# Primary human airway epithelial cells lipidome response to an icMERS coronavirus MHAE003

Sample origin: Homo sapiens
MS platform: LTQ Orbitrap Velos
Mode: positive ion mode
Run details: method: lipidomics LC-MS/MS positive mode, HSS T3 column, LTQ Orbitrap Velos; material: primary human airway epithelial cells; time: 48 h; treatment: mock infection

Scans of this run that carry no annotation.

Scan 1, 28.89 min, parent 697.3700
TOP: 637.3038. HIGH: 311.2951	102.1277. MID: 640.3835	612.3990	599.4967	594.3860	577.5209	556.3253	538.3148	525.1853	312.2992	227.2006	120.9657	103.1308. LOW: 595.3691	500.2649	393.0826.

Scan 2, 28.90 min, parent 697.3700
TOP: 637.4775. HIGH: 638.5018. MID: 679.6627	678.7196	641.5678	640.5671	599.6822	595.5787	594.5009. LOW: 680.5167	661.8321	654.6356	639.5289	612.5474	598.7662	584.5385	577.7029	538.5557.

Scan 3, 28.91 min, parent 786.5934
TOP: 311.2942	184.0731. MID: 133.0858. LOW: 177.1117	124.9996.

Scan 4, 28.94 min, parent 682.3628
TOP: 638.5124. HIGH: 665.7943	664.8979	637.4750	595.7452. MID: 666.5870	650.7393	626.7438	625.6790	623.8174	622.7929	608.6275	596.7453	594.8298	571.6320	563.7960. LOW: 627.6400	609.6348.

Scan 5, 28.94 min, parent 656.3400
TOP: 639.3100	227.2003. MID: 561.3754	432.9872	328.3548	205.1325	133.0860. LOW: 627.8712	586.1341	583.2231	532.6481	532.6011	312.3213	286.2486	246.7566	116.0472	115.9384	106.9086.

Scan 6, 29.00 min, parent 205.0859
TOP: 149.1559	135.0751. HIGH: 163.1362. MID: 195.2031	164.0880	149.9788	148.1826	109.1484. LOW: 199.1813	145.9605	137.1579	129.8472	107.1284.

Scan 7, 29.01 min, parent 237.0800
TOP: 195.1044. MID: 195.8194	140.1775. LOW: 201.2357	180.2184	177.1145	153.1537	135.0903	124.1486.

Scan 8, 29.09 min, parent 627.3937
TOP: 610.5025	609.7844. HIGH: 608.8066	570.7061	569.6324	567.5486	542.3343	515.5690. MID: 595.6411	591.5136	583.0098	579.8270	571.6396	568.6132	564.5316	553.5837	551.4175	525.5398.

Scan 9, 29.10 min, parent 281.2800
TOP: 263.3154. HIGH: 245.2738	207.2493	123.1195	95.1244. MID: 223.2317	196.1467	155.1145	151.1122	137.1760	97.1263	81.0919. LOW: 249.2067	208.2504	189.2039	123.8826.

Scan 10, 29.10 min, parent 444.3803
TOP: 426.4300	300.3256. HIGH: 388.2101	325.3091	311.2937	296.3305	109.1011. MID: 398.3994	387.2383	387.2068	384.3803	370.3653	356.3508	215.2247	212.2363	188.1277. LOW: 408.4157	386.3628.

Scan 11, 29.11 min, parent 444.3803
TOP: 388.4712. HIGH: 427.5188	387.4581	223.0754. MID: 425.6701	412.6731	370.6829	224.2769	212.2639. LOW: 401.4214	382.7077	367.3450	359.7957	358.6909	349.4276	332.3249	321.3424.

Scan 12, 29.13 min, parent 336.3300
TOP: 279.3359	125.0937. HIGH: 294.6909	209.2557	201.1788	189.2078	151.1563.

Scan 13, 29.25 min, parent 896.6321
TOP: 227.2233	199.2252. HIGH: 879.8921. MID: 879.1469	459.4700	227.8590. LOW: 878.1234	837.6105	689.9586	575.5510	531.6316	503.4611	487.5178	359.3927	331.3152	287.2984	243.2216	200.0397.

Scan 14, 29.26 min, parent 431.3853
TOP: 244.2082. HIGH: 413.5020. MID: 414.4203	403.4940	386.4316	375.4576	343.1919	321.1266	319.1300	245.0155	229.2484	209.2393	191.2439	181.2256	175.1705	149.1360. LOW: 147.1909	123.0893.

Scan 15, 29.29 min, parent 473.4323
TOP: 455.5062	417.3616. HIGH: 456.3812. MID: 427.4967	415.4074	413.3799	347.3035	237.1983. LOW: 441.4691	438.5320	431.4796	429.4784	428.4783	418.1767	357.3904	247.1950	165.1433	123.1670.

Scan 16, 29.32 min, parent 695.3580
TOP: 677.7112	639.4046	635.7795	597.6876. HIGH: 678.7150	676.8036	637.7845	636.7070	634.7768	621.7330. MID: 659.6758	651.7463	607.6269	601.9012	595.5492	594.7688	575.6295	563.6806.

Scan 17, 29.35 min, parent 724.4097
TOP: 706.7260	625.7422. HIGH: 707.8037	705.7686	681.8207	666.7482	664.6401	663.6981	661.7667	639.6584	637.6494	626.7987. MID: 691.6770	665.6595	635.8728	603.7279	599.7803	583.7769.

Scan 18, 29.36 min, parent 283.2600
TOP: 247.3069	227.2725. HIGH: 213.2392. MID: 269.2529	255.2384	254.3210	242.8205	228.2317	185.2284	184.0429	177.1692	167.2153	137.1750	133.1165	128.1728.

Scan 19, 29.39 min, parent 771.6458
TOP: 753.6942. HIGH: 754.6538	739.8828	735.7070	713.7513	711.7214	697.8035	686.6145	681.4636	659.8170	630.8574	501.4568. MID: 756.0488	740.6934	736.6908	673.9131	669.7031	471.3171.

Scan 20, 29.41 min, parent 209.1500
TOP: 191.2459. HIGH: 149.1868. MID: 192.2155	167.1243	166.2108	131.1718	111.1278	81.0897. LOW: 174.2255	138.9720	135.0692	117.1150	109.1368.

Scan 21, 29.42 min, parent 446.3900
TOP: 430.2315	428.4977. HIGH: 429.4482	373.2100	245.2812. MID: 414.4882	411.4498	410.5029	404.4727	400.4823	390.4427	386.4122	383.4100	342.2885	326.4058	320.3199	317.3923	226.2228.

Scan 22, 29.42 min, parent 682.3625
TOP: 637.3043. MID: 581.2415	449.1484	413.1460. LOW: 414.1489	271.2047	241.1954	181.0835	123.1161	117.0700.

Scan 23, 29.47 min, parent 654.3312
TOP: 637.5790	636.6506. HIGH: 635.6780	609.6285	598.4777	597.4622	596.5920	594.6381	542.6502. MID: 622.5588	608.7630	593.6938	591.6660	583.2476	580.7393	578.7397	541.9398	533.8936.

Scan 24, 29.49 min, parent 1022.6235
TOP: 1004.9520	1004.1550. HIGH: 1006.1366	989.1144	986.7812	979.7668	978.7939	969.9448	964.8706	937.9462	911.0771	904.2875	882.9354	875.6273	752.5840	751.5555	659.4940	386.3771.

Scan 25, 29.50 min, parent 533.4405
TOP: 533.4413	421.3154. HIGH: 309.1905. MID: 505.4458	379.3174	294.1671	267.1925	140.1068. LOW: 515.4001	443.3853	420.3075	393.3206	363.3232	281.1954	155.0673	123.1166	117.0698	109.1012.

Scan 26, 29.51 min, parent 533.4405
TOP: 421.4282. HIGH: 309.2492. MID: 516.5664	515.5952	505.5990	422.0401	420.4794	294.2639. LOW: 487.5589	473.5482	379.4177	309.9212	267.3045	140.1137.

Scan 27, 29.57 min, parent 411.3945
TOP: 396.4869	395.4843	393.4813	156.2012	138.1550. HIGH: 394.4845	355.3773	322.3761	139.1522	123.1070. MID: 379.4195	370.4128	369.3780	353.3655	327.3919	287.2474	217.0975	140.1520.

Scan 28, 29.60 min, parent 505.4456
TOP: 393.4652. HIGH: 281.3084. MID: 394.1662. LOW: 490.6657	488.5344	433.6502	281.9521.

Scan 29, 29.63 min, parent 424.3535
TOP: 388.4217	237.2887. HIGH: 196.2391	166.9367	151.1626	149.1239. MID: 352.6895	340.8568	238.1520.

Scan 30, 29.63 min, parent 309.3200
TOP: 291.3569. HIGH: 165.1961	109.1388. MID: 292.1986	231.2350	137.1556	113.0905	111.1351	99.0734. LOW: 247.2667	152.1427	140.0919	123.8521	105.0900.
